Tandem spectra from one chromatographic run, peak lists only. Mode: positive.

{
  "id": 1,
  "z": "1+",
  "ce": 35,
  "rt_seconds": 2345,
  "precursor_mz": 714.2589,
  "peaks": [[279.152, 0.06], [303.303, 0.06], [311.089, 0.13], [323.039, 0.18], [340.836, 0.04], [354.380, 0.04], [401.249, 0.05], [538.294, 0.04], [542.581, 0.08], [601.177, 0.05], [668.876, 0.05], [679.023, 1.00], [686.506, 0.10], [695.343, 0.12], [696.425, 0.36]]
}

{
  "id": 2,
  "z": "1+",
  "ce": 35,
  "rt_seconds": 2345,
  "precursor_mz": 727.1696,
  "peaks": [[271.102, 0.11], [317.139, 0.45], [336.821, 0.08], [359.094, 0.09], [433.229, 0.35], [453.288, 0.08], [461.309, 0.12], [479.076, 0.29], [518.524, 0.08], [546.470, 0.12], [565.070, 1.00], [595.202, 0.16], [605.595, 0.10], [614.496, 0.17], [620.912, 0.08], [633.894, 0.19], [643.583, 0.14], [681.019, 0.17], [689.107, 0.08], [695.998, 0.17], [708.205, 0.18], [709.371, 0.30]]
}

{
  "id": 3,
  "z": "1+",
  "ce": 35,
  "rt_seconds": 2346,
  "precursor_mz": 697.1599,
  "peaks": [[287.145, 0.46], [308.145, 0.19], [430.700, 0.08], [435.733, 0.10], [449.217, 0.14], [477.490, 0.14], [478.425, 0.09], [516.295, 0.17], [521.494, 0.16], [535.157, 1.00], [557.384, 0.18], [564.350, 0.13], [565.220, 0.19], [567.432, 0.09], [653.166, 0.10], [660.477, 0.16], [665.368, 0.31], [665.969, 0.17], [674.357, 0.11], [676.620, 0.11], [678.321, 0.27], [679.407, 0.25]]
}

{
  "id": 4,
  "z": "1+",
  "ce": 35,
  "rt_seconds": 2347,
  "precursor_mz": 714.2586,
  "peaks": [[311.147, 0.14], [322.860, 0.11], [341.085, 0.10], [537.162, 0.04], [649.209, 0.04], [676.879, 0.06], [678.148, 0.10], [679.082, 1.00], [695.536, 0.09], [696.539, 0.04]]
}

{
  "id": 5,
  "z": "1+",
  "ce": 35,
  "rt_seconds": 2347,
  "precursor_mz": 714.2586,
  "peaks": [[279.301, 0.06], [311.307, 0.18], [312.344, 0.10], [323.128, 0.27], [340.990, 0.15], [342.311, 0.11], [455.450, 0.13], [538.169, 0.07], [568.126, 0.05], [574.609, 0.09], [585.726, 0.06], [626.310, 0.05], [628.832, 0.10], [655.166, 0.04], [668.607, 0.06], [669.751, 0.12], [678.882, 1.00], [679.991, 0.67], [684.699, 0.05], [686.386, 0.06], [696.453, 0.27], [697.508, 0.09]]
}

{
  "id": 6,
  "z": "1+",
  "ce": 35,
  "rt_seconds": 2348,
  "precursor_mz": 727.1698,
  "peaks": [[272.076, 0.23], [305.142, 0.11], [317.117, 0.38], [359.401, 0.16], [420.101, 0.16], [433.140, 0.42], [477.364, 0.19], [479.177, 0.13], [542.360, 0.27], [565.164, 1.00], [566.337, 0.43], [570.887, 0.14], [595.398, 0.11], [596.261, 0.19], [607.281, 0.17], [652.582, 0.16], [665.553, 0.19], [691.180, 0.16], [692.508, 0.11], [709.419, 0.48], [710.372, 0.78], [714.141, 0.24]]
}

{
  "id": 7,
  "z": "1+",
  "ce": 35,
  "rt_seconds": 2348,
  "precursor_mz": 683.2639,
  "peaks": [[218.892, 0.08], [249.173, 1.00], [363.150, 0.34], [380.696, 0.42], [381.356, 0.25], [439.934, 0.10], [445.358, 0.11], [457.680, 0.15], [459.377, 0.13], [474.261, 0.15], [521.308, 0.18], [543.034, 0.83], [592.391, 0.11], [639.451, 0.27], [644.982, 0.14], [646.225, 0.09], [647.558, 0.11], [649.076, 0.24], [652.342, 0.29], [665.254, 0.82], [666.123, 0.08], [673.542, 0.09]]
}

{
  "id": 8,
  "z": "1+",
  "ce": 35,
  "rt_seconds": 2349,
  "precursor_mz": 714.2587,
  "peaks": [[279.144, 0.09], [291.224, 0.06], [311.283, 0.37], [312.208, 0.05], [323.272, 0.33], [341.067, 0.35], [447.756, 0.05], [488.288, 0.05], [538.833, 0.08], [568.134, 0.11], [573.279, 0.06], [574.264, 0.07], [586.312, 0.05], [624.625, 0.17], [670.273, 0.07], [670.965, 0.06], [679.069, 1.00], [680.039, 0.45], [683.502, 0.05], [696.407, 0.13], [697.428, 0.10], [706.118, 0.06]]
}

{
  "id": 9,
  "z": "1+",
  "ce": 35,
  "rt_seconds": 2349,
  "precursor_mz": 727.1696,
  "peaks": [[271.212, 0.27], [317.328, 0.57], [421.226, 0.25], [433.192, 0.52], [479.366, 0.57], [484.068, 0.42], [503.343, 0.27], [547.183, 0.69], [564.227, 0.30], [565.300, 0.71], [565.930, 0.72], [566.601, 0.90], [571.239, 0.36], [581.603, 0.64], [595.510, 0.44], [596.424, 0.53], [598.216, 0.42], [622.686, 0.41], [684.878, 0.90], [697.890, 0.33], [709.319, 0.66], [710.315, 1.00]]
}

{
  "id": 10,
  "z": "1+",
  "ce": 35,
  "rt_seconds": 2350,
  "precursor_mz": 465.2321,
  "peaks": [[153.055, 0.05], [203.044, 0.04], [295.091, 0.05], [303.171, 0.08], [332.288, 0.05], [341.213, 0.05], [373.328, 0.06], [375.079, 0.04], [381.342, 0.05], [399.935, 0.04], [402.905, 0.05], [411.071, 0.04], [429.414, 0.26], [437.107, 0.06], [447.336, 1.00], [450.467, 0.07], [456.300, 0.12]]
}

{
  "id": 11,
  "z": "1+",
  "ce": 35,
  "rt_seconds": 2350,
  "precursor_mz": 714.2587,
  "peaks": [[247.181, 0.12], [303.329, 0.11], [311.255, 0.22], [312.280, 0.39], [324.232, 0.22], [340.948, 0.09], [342.036, 0.09], [469.045, 0.07], [554.231, 0.13], [570.818, 0.06], [614.984, 0.07], [626.241, 0.07], [630.921, 0.11], [641.169, 0.21], [645.431, 0.08], [679.341, 0.16], [680.057, 1.00], [681.229, 0.34], [687.619, 0.06], [697.492, 0.36], [698.552, 0.25], [700.160, 0.17]]
}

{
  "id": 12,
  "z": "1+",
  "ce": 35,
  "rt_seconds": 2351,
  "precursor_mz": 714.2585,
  "peaks": [[311.300, 0.31], [312.348, 0.05], [323.265, 0.11], [340.814, 0.13], [651.019, 0.06], [678.915, 1.00], [679.949, 0.39], [697.437, 0.10]]
}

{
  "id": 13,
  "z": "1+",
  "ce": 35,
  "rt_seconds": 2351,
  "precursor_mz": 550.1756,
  "peaks": [[212.981, 0.08], [217.102, 0.06], [230.900, 0.55], [248.884, 0.36], [260.884, 0.11], [273.109, 0.07], [285.094, 0.06], [303.013, 0.22], [320.962, 0.31], [339.007, 0.65], [371.038, 0.11], [374.198, 0.15], [388.983, 0.72], [406.361, 0.12], [407.006, 1.00], [424.422, 0.23], [425.063, 0.45], [479.146, 0.09], [496.446, 0.07], [497.165, 0.18], [514.590, 0.09], [532.237, 0.07]]
}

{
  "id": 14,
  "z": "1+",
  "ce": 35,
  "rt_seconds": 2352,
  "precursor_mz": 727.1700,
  "peaks": [[317.291, 0.24], [318.209, 0.48], [359.248, 0.31], [433.166, 1.00], [443.513, 0.25], [481.461, 0.19], [493.312, 0.17], [536.905, 0.17], [540.324, 0.22], [546.775, 0.34], [552.149, 0.34], [564.681, 0.59], [565.440, 0.96], [566.294, 0.75], [595.339, 0.84], [596.047, 0.28], [597.907, 0.31], [638.923, 0.18], [684.080, 0.27], [699.348, 0.22], [710.473, 0.47], [718.578, 0.31]]
}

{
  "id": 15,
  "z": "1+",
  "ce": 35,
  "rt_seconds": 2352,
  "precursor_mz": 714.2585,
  "peaks": [[312.387, 0.34], [323.189, 0.07], [324.227, 0.16], [340.917, 0.24], [341.981, 0.12], [402.120, 0.08], [463.886, 0.07], [532.611, 0.08], [539.369, 0.08], [551.432, 0.10], [568.708, 0.16], [617.522, 0.09], [643.734, 0.08], [671.727, 0.08], [679.902, 1.00], [680.663, 0.30], [681.389, 0.14], [682.222, 0.09], [684.952, 0.07], [695.433, 0.16], [697.412, 0.30], [698.515, 0.17]]
}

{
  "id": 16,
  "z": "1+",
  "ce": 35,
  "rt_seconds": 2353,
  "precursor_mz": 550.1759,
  "peaks": [[199.097, 0.10], [213.095, 0.08], [216.869, 0.09], [230.937, 0.75], [248.950, 0.45], [260.864, 0.12], [273.125, 0.12], [285.137, 0.12], [302.226, 0.08], [303.082, 0.38], [321.076, 0.31], [338.957, 1.00], [371.211, 0.07], [374.012, 0.18], [389.221, 0.91], [407.181, 0.89], [424.823, 0.87], [442.067, 0.07], [478.897, 0.13], [497.159, 0.36], [514.440, 0.09], [532.347, 0.18]]
}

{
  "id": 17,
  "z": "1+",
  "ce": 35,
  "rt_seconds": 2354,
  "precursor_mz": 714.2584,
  "peaks": [[311.221, 0.08], [312.166, 0.29], [313.155, 0.11], [323.665, 0.19], [324.284, 0.26], [331.187, 0.08], [341.077, 0.21], [341.856, 0.16], [410.254, 0.07], [505.381, 0.06], [539.960, 0.15], [553.337, 0.07], [654.416, 0.12], [655.399, 0.12], [668.204, 0.12], [672.412, 0.15], [679.520, 0.61], [680.143, 1.00], [681.050, 0.45], [682.788, 0.12], [698.394, 0.19], [704.737, 0.12]]
}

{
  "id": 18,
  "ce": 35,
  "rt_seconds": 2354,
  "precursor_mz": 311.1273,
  "peaks": [[187.054, 0.13], [247.109, 0.04], [251.203, 0.13], [279.154, 1.00], [296.164, 0.14]]
}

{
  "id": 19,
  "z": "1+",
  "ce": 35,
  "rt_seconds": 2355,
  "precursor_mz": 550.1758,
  "peaks": [[199.085, 0.09], [212.991, 0.08], [216.991, 0.12], [231.010, 0.58], [248.861, 0.44], [260.880, 0.12], [273.049, 0.09], [302.817, 0.36], [320.782, 0.33], [338.958, 0.65], [373.977, 0.14], [389.118, 0.77], [405.682, 0.07], [407.017, 1.00], [424.407, 0.14], [425.022, 0.65], [460.724, 0.07], [478.909, 0.12], [496.992, 0.26], [515.024, 0.06], [531.283, 0.05], [532.270, 0.21]]
}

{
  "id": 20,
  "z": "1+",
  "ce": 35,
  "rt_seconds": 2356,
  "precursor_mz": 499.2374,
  "peaks": [[319.224, 0.06], [320.914, 0.06], [333.155, 0.08], [335.196, 0.47], [337.091, 0.08], [338.693, 0.05], [367.290, 0.17], [412.198, 0.09], [445.495, 0.04], [451.257, 0.04], [455.371, 0.07], [463.376, 0.23], [480.484, 0.19], [481.320, 1.00], [489.905, 0.05]]
}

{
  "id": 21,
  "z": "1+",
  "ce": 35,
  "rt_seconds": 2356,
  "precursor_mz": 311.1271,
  "peaks": [[137.073, 0.05], [187.052, 0.13], [247.073, 0.05], [251.119, 0.13], [279.140, 1.00], [296.159, 0.14]]
}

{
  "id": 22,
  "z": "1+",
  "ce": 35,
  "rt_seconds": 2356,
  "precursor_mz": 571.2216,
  "peaks": [[179.010, 0.20], [179.997, 0.20], [248.993, 0.26], [308.101, 0.97], [309.242, 0.54], [351.065, 0.36], [355.230, 0.43], [376.984, 0.83], [395.060, 0.82], [407.189, 0.29], [424.685, 0.28], [441.165, 1.00], [442.194, 0.45], [484.698, 0.22], [485.301, 0.80], [495.328, 0.22], [496.361, 0.21], [527.200, 0.54], [544.906, 0.19], [552.334, 0.41], [553.352, 0.78], [560.031, 0.26]]
}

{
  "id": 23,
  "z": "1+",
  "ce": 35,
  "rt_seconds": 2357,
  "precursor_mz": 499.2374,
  "peaks": [[161.037, 0.04], [291.046, 0.05], [319.223, 0.11], [321.015, 0.07], [322.995, 0.05], [335.097, 0.45], [337.260, 0.08], [338.820, 0.05], [367.339, 0.14], [370.320, 0.06], [412.248, 0.19], [417.783, 0.04], [434.446, 0.10], [435.372, 0.05], [445.367, 0.06], [451.444, 0.07], [453.346, 0.08], [463.316, 0.42], [480.555, 0.43], [481.338, 1.00], [489.978, 0.05]]
}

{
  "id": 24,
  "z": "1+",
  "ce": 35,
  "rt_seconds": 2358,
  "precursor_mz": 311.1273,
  "peaks": [[137.014, 0.05], [187.115, 0.15], [247.149, 0.06], [251.108, 0.12], [279.125, 1.00], [296.134, 0.13]]
}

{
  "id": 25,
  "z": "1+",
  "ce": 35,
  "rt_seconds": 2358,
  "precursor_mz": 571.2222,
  "peaks": [[178.826, 0.23], [231.076, 0.25], [234.189, 0.14], [308.249, 1.00], [339.013, 0.16], [351.026, 0.14], [355.287, 0.21], [372.355, 0.16], [376.923, 0.21], [395.029, 0.58], [407.026, 0.36], [441.326, 0.72], [442.428, 0.43], [473.334, 0.16], [485.184, 0.52], [496.399, 0.14], [509.407, 0.15], [526.997, 0.27], [535.153, 0.27], [545.317, 0.16], [552.325, 0.39], [553.237, 0.75]]
}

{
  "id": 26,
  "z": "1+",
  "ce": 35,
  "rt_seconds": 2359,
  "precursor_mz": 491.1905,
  "peaks": [[160.991, 0.50], [163.111, 0.60], [175.081, 0.13], [187.160, 0.16], [199.008, 0.15], [217.141, 0.13], [283.152, 0.10], [295.173, 0.09], [301.101, 0.11], [311.163, 0.41], [323.184, 0.97], [324.197, 0.21], [329.184, 1.00], [330.879, 0.10], [341.151, 0.51], [349.300, 0.09], [371.393, 0.08], [425.207, 0.18], [437.465, 0.15], [455.228, 0.52], [473.242, 0.83], [482.353, 0.15]]
}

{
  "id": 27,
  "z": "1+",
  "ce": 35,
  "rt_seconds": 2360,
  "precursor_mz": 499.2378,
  "peaks": [[319.338, 0.06], [323.081, 0.04], [333.153, 0.10], [335.191, 0.30], [337.025, 0.08], [367.323, 0.12], [378.377, 0.05], [412.082, 0.06], [439.418, 0.06], [445.297, 0.06], [453.509, 0.04], [455.313, 0.05], [463.289, 0.33], [481.412, 1.00]]
}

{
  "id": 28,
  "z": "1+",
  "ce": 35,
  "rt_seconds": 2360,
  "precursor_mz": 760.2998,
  "peaks": [[281.297, 0.95], [300.949, 0.50], [303.254, 0.43], [347.304, 0.40], [355.034, 0.31], [377.286, 0.42], [417.393, 0.33], [445.242, 0.30], [460.305, 0.57], [546.267, 0.58], [573.306, 0.35], [587.815, 0.63], [595.608, 0.57], [613.138, 0.44], [629.537, 0.33], [630.978, 1.00], [685.437, 0.51], [707.362, 0.70], [714.419, 0.31], [716.641, 0.28], [723.996, 0.28], [727.589, 0.51]]
}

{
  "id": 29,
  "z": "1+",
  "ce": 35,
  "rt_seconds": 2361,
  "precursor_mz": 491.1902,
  "peaks": [[161.058, 0.49], [163.058, 0.79], [175.083, 0.12], [178.970, 0.07], [187.070, 0.25], [199.206, 0.07], [217.064, 0.23], [277.160, 0.07], [301.184, 0.07], [311.205, 0.59], [323.130, 0.74], [324.310, 0.08], [325.267, 0.09], [328.952, 0.29], [341.116, 0.34], [358.825, 0.10], [360.813, 0.08], [383.244, 0.07], [437.237, 0.09], [443.237, 0.19], [455.307, 0.64], [473.244, 1.00]]
}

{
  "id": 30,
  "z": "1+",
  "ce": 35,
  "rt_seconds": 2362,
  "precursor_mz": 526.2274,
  "peaks": [[187.050, 0.07], [311.162, 0.11], [323.231, 0.07], [341.110, 0.19], [359.087, 0.11], [364.263, 0.16], [466.092, 0.05], [473.244, 0.09], [490.543, 0.29], [491.196, 1.00], [508.371, 0.11]]
}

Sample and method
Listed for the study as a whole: Petroselinum crispum, blank sample
Instrument: LTQ-FT (Thermo Fisher Scientific)
Run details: organism: Petroselinum crispum; cultivar: Paramount; treatment: cultivation shelf grown; tissue: root
Data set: LC-MS analysis of parsley
